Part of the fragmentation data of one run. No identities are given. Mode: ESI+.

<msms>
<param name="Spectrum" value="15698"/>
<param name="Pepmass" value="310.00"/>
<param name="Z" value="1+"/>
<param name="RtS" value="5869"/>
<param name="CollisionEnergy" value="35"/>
<masses>201.89 203.93 208.08 208.98 211.01 243.97 245.04 246.01 246.97 267.88 281.93 292.05 309.95</masses>
<heights>56 102 31 33 21 206 37 408 44 458 999 21 666</heights>
</msms>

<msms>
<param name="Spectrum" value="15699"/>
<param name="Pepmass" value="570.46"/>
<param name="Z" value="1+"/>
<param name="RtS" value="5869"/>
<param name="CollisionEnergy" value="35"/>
<masses>283.08 371.11 541.45 553.07</masses>
<heights>21 999 39 312</heights>
</msms>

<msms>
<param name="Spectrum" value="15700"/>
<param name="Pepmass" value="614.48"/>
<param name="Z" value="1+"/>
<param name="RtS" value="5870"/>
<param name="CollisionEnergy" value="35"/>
<masses>220.99 327.21 415.21 448.27 449.21 596.62 597.25</masses>
<heights>21 25 999 49 76 58 173</heights>
</msms>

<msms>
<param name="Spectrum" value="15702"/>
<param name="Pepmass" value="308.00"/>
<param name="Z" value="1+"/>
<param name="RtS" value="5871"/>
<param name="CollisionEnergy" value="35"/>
<masses>174.95 201.87 208.05 209.04 222.89 243.90 245.02 265.85 279.93 290.08 307.90</masses>
<heights>36 175 29 40 20 612 75 468 999 65 727</heights>
</msms>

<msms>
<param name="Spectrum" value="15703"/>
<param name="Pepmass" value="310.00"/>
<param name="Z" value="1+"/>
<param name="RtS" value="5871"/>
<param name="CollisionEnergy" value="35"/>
<masses>176.93 201.91 203.94 207.98 208.99 209.99 244.01 245.00 245.95 247.07 267.83 268.85 281.87 291.70 309.93</masses>
<heights>22 44 121 25 28 21 180 31 374 47 453 20 999 28 670</heights>
</msms>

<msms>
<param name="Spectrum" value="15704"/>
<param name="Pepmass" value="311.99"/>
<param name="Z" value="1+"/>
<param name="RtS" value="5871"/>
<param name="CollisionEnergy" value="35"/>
<masses>203.74 205.99 209.19 209.97 211.08 242.01 245.93 247.00 248.01 269.82 270.75 283.88 294.10 295.08 311.92</masses>
<heights>114 61 24 36 26 27 454 61 153 424 24 999 79 51 559</heights>
</msms>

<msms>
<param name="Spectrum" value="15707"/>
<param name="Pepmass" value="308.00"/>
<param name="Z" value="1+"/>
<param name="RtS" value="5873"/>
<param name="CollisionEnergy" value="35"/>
<masses>179.90 201.93 207.97 208.95 243.96 244.94 265.94 279.92 280.92 290.10 307.91</masses>
<heights>24 166 53 61 589 104 422 999 20 72 646</heights>
</msms>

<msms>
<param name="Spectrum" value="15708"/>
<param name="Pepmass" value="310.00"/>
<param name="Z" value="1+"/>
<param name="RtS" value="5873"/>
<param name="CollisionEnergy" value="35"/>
<masses>201.97 203.89 207.99 208.96 211.01 243.94 245.88 247.05 267.91 268.91 281.88 292.02 309.90</masses>
<heights>60 97 45 34 21 184 377 40 430 39 999 39 648</heights>
</msms>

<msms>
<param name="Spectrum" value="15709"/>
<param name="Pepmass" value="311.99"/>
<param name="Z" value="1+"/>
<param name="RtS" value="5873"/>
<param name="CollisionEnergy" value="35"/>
<masses>176.97 203.83 205.77 209.96 210.97 245.90 247.02 248.06 267.17 269.81 280.86 283.89 284.93 294.03 294.85 311.85</masses>
<heights>34 104 43 52 42 367 69 215 24 432 28 999 24 113 26 584</heights>
</msms>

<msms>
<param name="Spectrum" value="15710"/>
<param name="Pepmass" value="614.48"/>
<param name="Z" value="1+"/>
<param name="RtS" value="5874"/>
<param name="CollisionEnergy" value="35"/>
<masses>327.26 415.15 448.26 449.20 597.05</masses>
<heights>39 999 62 118 219</heights>
</msms>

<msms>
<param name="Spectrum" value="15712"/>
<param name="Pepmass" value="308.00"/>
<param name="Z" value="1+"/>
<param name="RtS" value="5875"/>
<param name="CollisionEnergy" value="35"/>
<masses>164.03 174.86 201.88 208.00 208.97 243.96 244.97 265.87 279.98 290.12 307.92</masses>
<heights>23 37 170 42 43 591 88 446 999 177 743</heights>
</msms>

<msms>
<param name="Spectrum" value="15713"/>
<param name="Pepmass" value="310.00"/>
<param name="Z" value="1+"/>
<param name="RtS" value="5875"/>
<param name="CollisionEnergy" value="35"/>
<masses>177.03 201.94 203.90 208.06 209.13 211.01 243.93 245.16 245.92 246.98 267.21 267.86 281.88 292.03 309.88</masses>
<heights>22 60 108 33 36 24 188 62 315 44 21 399 999 112 699</heights>
</msms>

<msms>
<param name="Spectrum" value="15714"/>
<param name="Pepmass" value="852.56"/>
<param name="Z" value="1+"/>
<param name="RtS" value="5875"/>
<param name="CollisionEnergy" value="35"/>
<masses>376.06 415.41 425.37 435.25 478.17 493.28 625.17 676.44 680.29 681.09 703.11 708.27 714.34 742.21 746.55 748.67 754.06 754.74 760.53 773.15 792.49 795.13 805.78 806.66 807.35 819.85 821.32 824.29 825.55 826.43 828.93 830.38 831.64 833.49 835.42 843.07</masses>
<heights>217 141 148 111 197 91 89 84 96 129 162 171 233 95 103 123 246 146 95 192 86 100 87 96 150 196 605 146 255 166 274 258 282 999 163 476</heights>
</msms>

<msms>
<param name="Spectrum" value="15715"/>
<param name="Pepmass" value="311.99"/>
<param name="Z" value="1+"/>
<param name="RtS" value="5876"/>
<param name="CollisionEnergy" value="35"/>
<masses>114.11 153.88 156.02 176.83 178.58 180.02 196.15 203.85 206.01 208.97 209.96 211.08 213.98 245.38 246.04 246.95 248.02 248.91 252.07 253.25 254.09 265.98 269.74 270.91 276.19 281.01 283.86 285.11 288.63 293.92 295.11 300.92 312.11</masses>
<heights>20 26 42 27 29 22 24 102 35 50 39 36 37 29 290 44 187 49 39 33 41 73 406 133 27 57 999 29 30 380 105 22 560</heights>
</msms>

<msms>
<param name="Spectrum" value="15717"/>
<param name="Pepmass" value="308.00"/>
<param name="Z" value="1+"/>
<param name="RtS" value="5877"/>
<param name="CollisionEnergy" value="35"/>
<masses>163.93 174.75 180.07 201.90 208.02 209.04 243.92 245.04 265.82 266.90 279.91 280.86 290.09 291.12 307.92</masses>
<heights>46 51 26 168 49 41 617 87 405 53 999 29 311 21 765</heights>
</msms>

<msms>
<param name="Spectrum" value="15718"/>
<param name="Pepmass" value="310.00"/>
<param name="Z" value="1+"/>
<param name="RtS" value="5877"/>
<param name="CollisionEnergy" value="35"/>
<masses>176.89 201.95 203.95 207.88 209.05 244.04 245.92 246.99 263.90 267.82 268.93 281.90 289.28 291.98 309.94</masses>
<heights>21 53 126 28 45 188 459 51 27 500 112 999 24 125 778</heights>
</msms>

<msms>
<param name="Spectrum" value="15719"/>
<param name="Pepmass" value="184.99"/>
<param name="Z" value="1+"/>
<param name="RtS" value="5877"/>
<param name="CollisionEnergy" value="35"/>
<masses>140.87 143.82</masses>
<heights>999 786</heights>
</msms>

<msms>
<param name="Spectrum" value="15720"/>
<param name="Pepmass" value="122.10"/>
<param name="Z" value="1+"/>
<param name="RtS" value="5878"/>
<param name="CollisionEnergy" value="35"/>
<masses>112.69 113.87 121.87</masses>
<heights>11 11 999</heights>
</msms>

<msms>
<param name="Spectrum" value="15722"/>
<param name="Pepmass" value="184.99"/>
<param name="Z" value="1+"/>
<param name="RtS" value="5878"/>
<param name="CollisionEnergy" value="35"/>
<masses>140.88 143.77</masses>
<heights>999 852</heights>
</msms>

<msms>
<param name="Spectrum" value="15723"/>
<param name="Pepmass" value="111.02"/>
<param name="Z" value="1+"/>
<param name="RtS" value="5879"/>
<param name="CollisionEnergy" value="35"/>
<masses>90.28 99.31 110.85</masses>
<heights>999 140 260</heights>
</msms>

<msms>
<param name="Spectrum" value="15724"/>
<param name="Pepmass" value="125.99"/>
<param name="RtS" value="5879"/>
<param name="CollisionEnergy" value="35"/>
<masses>84.74 105.37 107.90 125.76</masses>
<heights>999 44 38 535</heights>
</msms>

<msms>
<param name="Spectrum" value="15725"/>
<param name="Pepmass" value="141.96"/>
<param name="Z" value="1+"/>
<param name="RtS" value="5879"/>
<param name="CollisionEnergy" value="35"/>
<masses>97.85 100.77 113.82 121.48 141.80</masses>
<heights>289 19 13 47 999</heights>
</msms>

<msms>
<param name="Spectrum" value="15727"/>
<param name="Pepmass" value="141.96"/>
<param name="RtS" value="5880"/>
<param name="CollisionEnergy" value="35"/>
<masses>97.83 100.81 121.43 141.79</masses>
<heights>229 14 30 999</heights>
</msms>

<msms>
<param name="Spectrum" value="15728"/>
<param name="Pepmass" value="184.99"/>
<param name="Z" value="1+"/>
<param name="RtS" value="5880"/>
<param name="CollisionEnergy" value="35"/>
<masses>140.85 143.83 184.97</masses>
<heights>999 876 25</heights>
</msms>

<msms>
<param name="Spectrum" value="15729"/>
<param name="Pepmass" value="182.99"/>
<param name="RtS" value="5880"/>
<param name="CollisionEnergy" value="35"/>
<masses>141.80</masses>
<heights>999</heights>
</msms>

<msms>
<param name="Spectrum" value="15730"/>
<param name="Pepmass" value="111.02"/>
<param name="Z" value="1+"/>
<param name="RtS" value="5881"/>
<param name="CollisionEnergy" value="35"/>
<masses>90.22 99.17 110.77</masses>
<heights>999 147 257</heights>
</msms>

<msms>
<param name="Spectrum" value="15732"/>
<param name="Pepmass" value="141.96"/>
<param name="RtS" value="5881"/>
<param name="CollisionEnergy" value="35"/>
<masses>97.85 100.85 113.95 121.46 141.92</masses>
<heights>228 6 10 22 999</heights>
</msms>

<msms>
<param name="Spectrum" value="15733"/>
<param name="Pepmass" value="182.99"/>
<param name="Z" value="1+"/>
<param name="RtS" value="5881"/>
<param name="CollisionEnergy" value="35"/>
<masses>141.84</masses>
<heights>999</heights>
</msms>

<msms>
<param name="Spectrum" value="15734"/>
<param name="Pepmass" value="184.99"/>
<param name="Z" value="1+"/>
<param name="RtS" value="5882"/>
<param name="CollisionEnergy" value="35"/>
<masses>140.86 143.75 166.95 184.88</masses>
<heights>999 947 38 42</heights>
</msms>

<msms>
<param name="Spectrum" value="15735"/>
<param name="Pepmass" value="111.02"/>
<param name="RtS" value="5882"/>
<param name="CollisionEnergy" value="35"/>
<masses>90.18 99.18 110.76</masses>
<heights>999 165 247</heights>
</msms>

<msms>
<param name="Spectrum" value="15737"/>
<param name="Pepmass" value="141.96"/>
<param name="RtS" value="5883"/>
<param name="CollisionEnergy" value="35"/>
<masses>97.81 113.86 121.54 141.77</masses>
<heights>342 17 26 999</heights>
</msms>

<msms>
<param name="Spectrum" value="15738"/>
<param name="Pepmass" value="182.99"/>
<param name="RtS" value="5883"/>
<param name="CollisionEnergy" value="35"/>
<masses>141.82</masses>
<heights>999</heights>
</msms>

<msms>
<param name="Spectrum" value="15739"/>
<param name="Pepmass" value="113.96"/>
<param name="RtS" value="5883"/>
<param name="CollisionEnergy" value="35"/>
<masses>71.85 85.96 93.25 102.24 113.74</masses>
<heights>12 15 546 84 999</heights>
</msms>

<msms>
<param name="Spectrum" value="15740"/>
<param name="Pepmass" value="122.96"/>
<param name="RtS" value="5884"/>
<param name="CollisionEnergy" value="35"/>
<masses>80.93 94.91 101.95 113.87 122.86</masses>
<heights>5 57 15 124 999</heights>
</msms>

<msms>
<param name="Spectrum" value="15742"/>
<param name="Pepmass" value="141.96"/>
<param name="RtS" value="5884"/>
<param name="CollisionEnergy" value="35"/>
<masses>97.79 113.82 121.50 123.85 141.77</masses>
<heights>339 16 26 8 999</heights>
</msms>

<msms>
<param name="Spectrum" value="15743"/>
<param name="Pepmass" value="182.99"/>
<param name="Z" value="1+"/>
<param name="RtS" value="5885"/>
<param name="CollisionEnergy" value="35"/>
<masses>141.77</masses>
<heights>999</heights>
</msms>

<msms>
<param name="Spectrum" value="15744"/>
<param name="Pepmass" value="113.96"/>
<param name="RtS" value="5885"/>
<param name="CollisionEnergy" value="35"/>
<masses>85.81 93.33 102.27 113.75</masses>
<heights>13 454 58 999</heights>
</msms>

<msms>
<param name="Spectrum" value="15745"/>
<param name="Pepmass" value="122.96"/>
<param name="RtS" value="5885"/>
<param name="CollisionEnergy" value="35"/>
<masses>80.90 94.88 102.05 113.78 122.80</masses>
<heights>7 56 8 116 999</heights>
</msms>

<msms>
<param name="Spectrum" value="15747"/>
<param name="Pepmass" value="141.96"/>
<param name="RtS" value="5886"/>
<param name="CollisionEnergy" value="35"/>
<masses>97.80 113.94 121.48 141.80</masses>
<heights>320 16 23 999</heights>
</msms>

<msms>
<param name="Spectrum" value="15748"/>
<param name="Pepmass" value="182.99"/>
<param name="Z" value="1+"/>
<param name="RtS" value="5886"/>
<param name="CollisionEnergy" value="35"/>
<masses>141.77</masses>
<heights>999</heights>
</msms>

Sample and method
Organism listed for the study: Solanum lycopersicum
Instrument: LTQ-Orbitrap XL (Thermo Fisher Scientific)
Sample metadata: isolate: KTP001; dev stage: stage 1 fruit; organism: Solanum lycopersicum; tissue: fruit
Data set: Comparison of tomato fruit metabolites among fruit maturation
